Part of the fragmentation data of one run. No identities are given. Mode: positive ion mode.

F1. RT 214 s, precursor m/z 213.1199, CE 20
mass_to_charge=89.060; relInt=515
mass_to_charge=93.069; relInt=518
mass_to_charge=177.092; relInt=1000

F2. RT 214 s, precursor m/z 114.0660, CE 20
mass_to_charge=70.065; relInt=912
mass_to_charge=114.067; relInt=1000

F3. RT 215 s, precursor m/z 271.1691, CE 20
mass_to_charge=84.044; relInt=264
mass_to_charge=100.076; relInt=479
mass_to_charge=123.081; relInt=567
mass_to_charge=130.050; relInt=1000
mass_to_charge=151.076; relInt=295

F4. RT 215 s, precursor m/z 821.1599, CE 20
mass_to_charge=87.046; relInt=322
mass_to_charge=89.060; relInt=1000
mass_to_charge=101.095; relInt=273
mass_to_charge=103.075; relInt=352
mass_to_charge=133.087; relInt=864
mass_to_charge=147.103; relInt=390
mass_to_charge=191.127; relInt=282

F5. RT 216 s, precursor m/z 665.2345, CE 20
mass_to_charge=89.060; relInt=1000
mass_to_charge=133.087; relInt=474
mass_to_charge=147.103; relInt=326
mass_to_charge=177.112; relInt=261
mass_to_charge=315.135; relInt=556
mass_to_charge=443.149; relInt=275
mass_to_charge=665.243; relInt=992

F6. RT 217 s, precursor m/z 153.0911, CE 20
mass_to_charge=67.054; relInt=256
mass_to_charge=70.065; relInt=271
mass_to_charge=79.054; relInt=283
mass_to_charge=81.070; relInt=664
mass_to_charge=82.066; relInt=470
mass_to_charge=83.049; relInt=346
mass_to_charge=93.069; relInt=258
mass_to_charge=109.076; relInt=1000
mass_to_charge=111.045; relInt=412
mass_to_charge=128.071; relInt=735

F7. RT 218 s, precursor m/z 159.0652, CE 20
mass_to_charge=100.076; relInt=1000

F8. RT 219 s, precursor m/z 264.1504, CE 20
mass_to_charge=79.054; relInt=111
mass_to_charge=81.070; relInt=146
mass_to_charge=95.086; relInt=497
mass_to_charge=105.070; relInt=115
mass_to_charge=123.081; relInt=1000
mass_to_charge=141.091; relInt=128
mass_to_charge=151.076; relInt=372
mass_to_charge=169.087; relInt=208
mass_to_charge=187.098; relInt=165
mass_to_charge=227.128; relInt=186

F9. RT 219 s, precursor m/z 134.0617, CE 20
mass_to_charge=86.096; relInt=1000
mass_to_charge=134.062; relInt=565

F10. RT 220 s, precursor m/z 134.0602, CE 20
mass_to_charge=86.096; relInt=1000

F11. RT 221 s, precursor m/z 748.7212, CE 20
mass_to_charge=89.059; relInt=1000
mass_to_charge=103.075; relInt=592
mass_to_charge=133.087; relInt=702
mass_to_charge=147.102; relInt=496
mass_to_charge=177.113; relInt=353
mass_to_charge=191.128; relInt=232
mass_to_charge=235.154; relInt=272

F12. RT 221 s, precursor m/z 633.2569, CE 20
mass_to_charge=89.059; relInt=110
mass_to_charge=133.088; relInt=111
mass_to_charge=299.140; relInt=158
mass_to_charge=631.238; relInt=193
mass_to_charge=633.258; relInt=1000

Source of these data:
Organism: Homo sapiens
Acquired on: Bruker Impact II QqTOF
Study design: Serum metabolomics of adults with NAFLD-related cirrhosis, grouped as compensated or decompensated at baseline. The study asks whether serum metabolic signatures support gut microbial signatures of hepatic decompensation.
Method: HILIC; SeQuant ZIC-pHILIC Column; Bruker Impact II QqTOF
Material: serum
Clinical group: compensated NAFLD-related cirrhosis
This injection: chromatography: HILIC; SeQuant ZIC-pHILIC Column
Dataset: Cirrhosis-related metabolomics study
Accession: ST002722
